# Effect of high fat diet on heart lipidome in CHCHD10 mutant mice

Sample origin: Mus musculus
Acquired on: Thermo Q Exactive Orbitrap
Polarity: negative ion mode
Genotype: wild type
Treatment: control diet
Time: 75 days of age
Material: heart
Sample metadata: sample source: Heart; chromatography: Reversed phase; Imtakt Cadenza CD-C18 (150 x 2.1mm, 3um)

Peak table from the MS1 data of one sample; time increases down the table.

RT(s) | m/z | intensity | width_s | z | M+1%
114 | 452.0000 | 2.3e5 | 5 | - | -
114 | 633.1292 | 2.0e5 | 5 | - | -
114 | 452.9835 | 1.9e5 | 6 | - | -
114 | 482.0311 | 1.7e5 | 6 | - | -
114 | 307.1149 | 1.0e5 | 5 | - | -
114 | 1266.9870 | 7.2e4 | 105 | - | -
115 | 404.0147 | 5.7e5 | 5 | - | -
115 | 258.0620 | 4.9e5 | 7 | - | -
115 | 344.0326 | 4.3e5 | 7 | - | -
115 | 421.9854 | 3.9e5 | 6 | - | -
115 | 280.9086 | 2.6e5 | 5 | - | -
115 | 343.1249 | 2.6e5 | 5 | - | -
115 | 387.1148 | 2.5e5 | 8 | - | -
115 | 341.1092 | 2.1e5 | 8 | - | -
115 | 206.1034 | 2.1e5 | 6 | - | -
115 | 328.0588 | 2.0e5 | 10 | - | -
115 | 551.9347 | 1.6e5 | 5 | - | -
116 | 229.0232 | 6.3e5 | 8 | - | -
116 | 284.0415 | 5.4e5 | 7 | - | -
116 | 313.1132 | 5.1e5 | 5 | - | -
116 | 352.1220 | 4.6e5 | 5 | - | -
116 | 298.1136 | 3.9e5 | 7 | - | -
116 | 218.9945 | 3.2e5 | 6 | - | -
116 | 375.8915 | 2.6e5 | 7 | - | -
116 | 343.9438 | 2.5e5 | 7 | - | -
116 | 349.8889 | 2.5e5 | 5 | - | -
116 | 512.8593 | 2.4e5 | 6 | - | -
116 | 203.9946 | 2.4e5 | 6 | - | -
116 | 443.8791 | 2.4e5 | 5 | - | -
116 | 381.9651 | 2.2e5 | 6 | - | -
116 | 487.1785 | 2.2e5 | 3 | - | -
116 | 251.9894 | 2.1e5 | 8 | - | -
116 | 539.1387 | 2.1e5 | 7 | - | -
116 | 379.0829 | 2.0e5 | 6 | - | -
116 | 224.9590 | 1.9e5 | 6 | - | -
116 | 267.9633 | 1.9e5 | 8 | - | -
116 | 243.9662 | 1.6e5 | 14 | - | -
116 | 531.0652 | 1.6e5 | 7 | - | -
116 | 217.0354 | 1.6e5 | 6 | - | -
116 | 219.9785 | 1.5e5 | 6 | - | -
116 | 214.0486 | 1.4e5 | 12 | - | -
116 | 379.1015 | 1.3e5 | 7 | - | -
116 | 214.0334 | 1.1e5 | 8 | - | -
116 | 348.9702 | 1.1e5 | 5 | - | -
116 | 274.0573 | 1.0e5 | 6 | - | -
116 | 297.0106 | 9.7e4 | 5 | - | -
116 | 547.9667 | 9.3e4 | 7 | - | -
116 | 391.9825 | 7.7e4 | 8 | - | -
117 | 275.9562 | 6.2e5 | 6 | - | -
117 | 344.9367 | 6.2e5 | 6 | - | -
117 | 354.9655 | 6.2e5 | 7 | - | -
117 | 286.0605 | 5.7e5 | 9 | - | -
117 | 491.9335 | 5.4e5 | 6 | - | -
117 | 259.9822 | 5.4e5 | 6 | - | -
117 | 325.1253 | 5.3e5 | 6 | - | -
117 | 438.9271 | 5.1e5 | 7 | - | -
117 | 656.0236 | 4.9e5 | 7 | - | -
117 | 362.9080 | 4.6e5 | 6 | - | -
117 | 654.9049 | 4.3e5 | 5 | - | -
117 | 529.9355 | 4.0e5 | 5 | - | -
117 | 428.8978 | 3.9e5 | 6 | - | -
117 | 359.9177 | 3.9e5 | 7 | - | -
117 | 583.8379 | 3.8e5 | 5 | - | -
117 | 513.9618 | 3.7e5 | 6 | - | -
117 | 418.8692 | 3.5e5 | 5 | - | -
117 | 366.9653 | 3.2e5 | 6 | - | -
117 | 381.1103 | 3.2e5 | 7 | - | -
117 | 656.9008 | 3.2e5 | 3 | - | -
117 | 444.8720 | 3.1e5 | 6 | - | -
117 | 522.8881 | 2.9e5 | 6 | - | -
117 | 444.9817 | 2.9e5 | 6 | - | -
117 | 434.8430 | 2.8e5 | 5 | - | -
117 | 501.9627 | 2.8e5 | 6 | - | -
117 | 420.8663 | 2.8e5 | 5 | - | -
117 | 361.0203 | 2.8e5 | 7 | - | -
117 | 591.8696 | 2.8e5 | 5 | - | -
117 | 618.0678 | 2.7e5 | 7 | - | -
117 | 582.9616 | 2.6e5 | 9 | - | -
117 | 422.9534 | 2.5e5 | 6 | - | -
117 | 468.1393 | 2.4e5 | 8 | - | -
117 | 436.8405 | 2.4e5 | 5 | - | -
117 | 318.0031 | 2.4e5 | 7 | - | -
117 | 628.1764 | 2.4e5 | 8 | - | -
117 | 592.9878 | 2.3e5 | 7 | - | -
117 | 283.1138 | 2.3e5 | 7 | - | -
117 | 833.8481 | 2.2e5 | 3 | - | -
117 | 577.0143 | 2.1e5 | 7 | - | -
117 | 404.9301 | 2.1e5 | 5 | - | -
117 | 338.9913 | 2.1e5 | 6 | - | -
117 | 459.9817 | 2.0e5 | 5 | - | -
117 | 528.9620 | 2.0e5 | 5 | - | -
117 | 506.9144 | 1.9e5 | 6 | - | -
117 | 538.8624 | 1.9e5 | 6 | - | -
117 | 315.0247 | 1.9e5 | 5 | - | -
117 | 330.0709 | 1.8e5 | 8 | - | -
117 | 456.0157 | 1.8e5 | 7 | - | -
117 | 535.9084 | 1.7e5 | 5 | - | -
117 | 376.0202 | 1.7e5 | 6 | - | -
117 | 430.8954 | 1.7e5 | 5 | - | -
117 | 469.0471 | 1.7e5 | 8 | - | -
